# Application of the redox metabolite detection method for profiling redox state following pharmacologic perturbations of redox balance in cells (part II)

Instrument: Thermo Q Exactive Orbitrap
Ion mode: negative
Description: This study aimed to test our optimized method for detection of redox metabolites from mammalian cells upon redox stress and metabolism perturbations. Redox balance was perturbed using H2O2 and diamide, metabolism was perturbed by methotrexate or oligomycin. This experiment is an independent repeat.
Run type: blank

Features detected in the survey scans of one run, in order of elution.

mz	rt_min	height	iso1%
278.176	10.68	1.7e4	-
628.773	10.68	1.7e4	-
254.919	10.70	1.9e4	-
105.056	10.72	3.3e4	-
170.102	10.72	2.7e4	-
365.870	10.72	2.6e4	-
107.934	10.72	2.4e4	-
179.072	10.72	2.4e4	-
290.029	10.72	2.3e4	-
167.071	10.72	2.3e4	-
280.906	10.72	2.1e4	-
402.873	10.72	1.9e4	-
388.862	10.72	1.9e4	-
523.820	10.72	1.8e4	-
211.170	10.72	1.8e4	-
117.056	10.75	3.2e4	-
247.931	10.75	3.0e4	-
178.054	10.75	2.9e4	-
239.129	10.75	2.5e4	-
298.047	10.75	2.3e4	-
314.900	10.75	2.3e4	-
109.041	10.75	2.0e4	-
564.792	10.75	2.0e4	-
92.025	10.75	1.9e4	-
204.971	10.79	3.9e4	-
279.233	10.79	3.1e4	-
188.020	10.79	2.7e4	-
216.124	10.79	2.3e4	-
231.176	10.79	2.1e4	-
110.025	10.79	1.9e4	-
156.895	10.79	1.8e4	-
96.977	10.83	3.9e4	-
280.207	10.83	3.5e4	-
207.103	10.83	2.9e4	-
606.780	10.83	2.7e4	-
167.108	10.83	2.5e4	-
389.871	10.83	2.5e4	-
105.046	10.83	2.2e4	-
282.906	10.83	2.1e4	-
356.885	10.86	3.6e4	-
143.035	10.86	3.5e4	-
254.919	10.86	2.7e4	-
211.145	10.86	2.5e4	-
276.893	10.86	2.2e4	-
197.097	10.86	2.1e4	-
194.952	10.86	2.1e4	-
242.904	10.86	2.0e4	-
195.139	10.86	1.9e4	-
220.919	10.86	1.8e4	-
292.966	10.86	1.7e4	-
172.970	10.90	3.1e4	-
182.956	10.90	2.3e4	-
492.872	10.90	2.1e4	-
308.882	10.90	2.1e4	-
187.001	10.90	2.0e4	-
393.853	10.90	2.0e4	-
346.878	10.94	3.8e4	-
145.087	10.94	3.5e4	-
111.009	10.94	3.1e4	-
93.018	10.94	2.6e4	-
365.870	10.94	2.5e4	-
160.893	10.94	2.3e4	-
372.859	10.94	2.1e4	-
408.855	10.94	2.0e4	-
322.890	10.94	1.9e4	-
242.176	10.96	2.4e4	-
189.041	10.97	2.8e4	-
167.071	10.97	2.4e4	-
159.030	10.97	2.3e4	-
372.894	10.97	2.1e4	-
214.190	10.97	2.1e4	-
192.103	10.97	2.0e4	-
156.140	10.97	1.9e4	-
562.799	10.97	1.8e4	-
181.959	10.97	1.7e4	-
353.877	10.99	2.2e4	-
139.077	11.01	3.4e4	-
156.895	11.01	2.6e4	-
329.875	11.01	2.5e4	-
225.186	11.01	2.3e4	-
175.061	11.01	2.0e4	-
191.108	11.01	1.8e4	-
99.926	11.05	2.3e4	-
187.134	11.05	2.3e4	-
344.854	11.05	1.9e4	-
116.035	11.05	1.9e4	-
361.865	11.05	1.9e4	-
133.066	11.08	3.2e4	-
251.016	11.08	2.6e4	-
118.927	11.08	2.5e4	-
197.082	11.08	2.5e4	-
389.871	11.08	2.3e4	-
255.901	11.08	2.3e4	-
203.056	11.08	2.2e4	-
256.927	11.08	2.1e4	-
105.960	11.08	2.1e4	-
283.907	11.08	2.0e4	-
409.868	11.08	1.9e4	-
139.040	11.08	1.8e4	-
438.865	11.08	1.8e4	-
201.077	11.12	2.3e4	-
336.328	11.12	2.3e4	-
230.936	11.12	2.2e4	-
101.981	11.12	2.2e4	-
180.030	11.12	1.9e4	-
304.892	11.12	1.8e4	-
200.958	11.16	3.6e4	-
163.025	11.16	2.8e4	-
197.118	11.16	2.4e4	-
418.852	11.16	2.2e4	-
222.114	11.16	2.1e4	-
111.009	11.19	2.5e4	-
178.096	11.19	2.1e4	-
194.952	11.19	1.8e4	-
227.166	11.19	1.8e4	-
112.999	11.23	2.2e4	-
145.984	11.23	2.0e4	-
109.029	11.23	1.9e4	-
388.862	11.23	1.9e4	-
166.041	11.26	2.2e4	-
322.889	11.26	2.1e4	-
236.871	11.26	2.0e4	-
305.069	11.26	2.0e4	-
99.009	11.30	2.7e4	-
132.030	11.30	2.6e4	-
280.898	11.30	2.0e4	-
372.859	11.30	1.9e4	-
93.019	11.30	1.9e4	-
426.839	11.32	1.8e4	-
182.964	11.34	3.3e4	-
247.912	11.34	3.2e4	-
272.922	11.34	3.0e4	-
250.948	11.34	2.6e4	-
341.868	11.34	2.4e4	-
332.884	11.34	2.4e4	-
239.930	11.34	2.3e4	-
329.875	11.34	2.2e4	-
323.883	11.34	2.2e4	-
412.850	11.34	2.1e4	-
276.893	11.34	1.7e4	-
221.082	11.34	1.7e4	-
242.873	11.37	2.7e4	-
382.857	11.37	2.5e4	-
492.871	11.37	2.4e4	-
344.854	11.37	2.3e4	-
430.818	11.37	2.0e4	-
415.843	11.37	1.9e4	-
255.901	11.37	1.7e4	-
99.926	11.41	2.9e4	-
107.934	11.41	2.7e4	-
298.047	11.41	2.2e4	-
239.871	11.41	2.2e4	-
203.056	11.41	2.1e4	-
308.882	11.41	2.0e4	-
290.029	11.41	1.9e4	-
376.865	11.41	1.8e4	-
232.925	11.41	1.7e4	-
167.108	11.45	3.0e4	-
105.046	11.45	2.7e4	-
169.135	11.45	2.6e4	-
314.899	11.45	2.2e4	-
182.956	11.45	2.2e4	-
309.878	11.45	2.2e4	-
648.766	11.45	2.1e4	-
356.191	11.45	1.9e4	-
229.936	11.48	3.0e4	-
183.139	11.48	2.5e4	-
207.103	11.48	2.4e4	-
458.859	11.48	2.3e4	-
93.019	11.48	2.2e4	-
401.872	11.48	2.1e4	-
175.025	11.48	1.9e4	-
110.025	11.48	1.9e4	-
221.182	11.48	1.8e4	-
322.890	11.48	1.8e4	-
126.092	11.48	1.8e4	-
417.856	11.48	1.7e4	-
197.166	11.52	2.4e4	-
365.869	11.52	2.3e4	-
160.893	11.52	2.2e4	-
112.040	11.52	2.2e4	-
72.993	11.52	1.9e4	-
140.072	11.52	1.9e4	-
450.818	11.52	1.8e4	-
178.054	11.56	2.5e4	-
117.056	11.56	2.5e4	-
267.892	11.56	2.0e4	-
116.035	11.56	1.9e4	-
280.898	11.56	1.8e4	-
426.969	11.56	1.8e4	-
364.874	11.59	3.5e4	-
170.082	11.59	2.9e4	-
197.082	11.59	2.7e4	-
213.150	11.59	2.7e4	-
180.990	11.59	2.1e4	-
402.835	11.59	1.8e4	-
247.931	11.59	1.8e4	-
332.901	11.59	1.8e4	-
85.004	11.59	1.8e4	-
240.880	11.59	1.7e4	-
